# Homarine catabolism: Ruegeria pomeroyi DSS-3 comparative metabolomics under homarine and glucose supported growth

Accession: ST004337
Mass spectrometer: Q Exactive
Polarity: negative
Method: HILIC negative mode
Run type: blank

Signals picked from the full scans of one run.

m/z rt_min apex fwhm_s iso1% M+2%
224.067 24.92 8.2e4 43 - -
156.907 24.92 8.1e4 5 - -
146.046 24.92 6.8e4 18 - -
169.051 24.92 6.0e4 9 - -
167.057 24.93 2.8e5 75 - -
128.045 24.93 2.3e5 25 - -
96.055 24.93 2.3e5 6 - -
66.034 24.93 1.3e5 18 - -
130.050 24.93 9.6e4 17 - -
194.068 24.93 8.9e4 9 - -
201.041 24.93 8.8e4 7 - -
226.073 24.93 8.4e4 9 - -
104.024 24.95 3.1e5 12 - -
89.013 24.95 2.6e5 5 - -
165.030 24.95 2.3e5 55 - -
140.034 24.95 1.8e5 7 - -
153.041 24.95 1.5e5 17 - -
256.058 24.95 6.7e4 9 - -
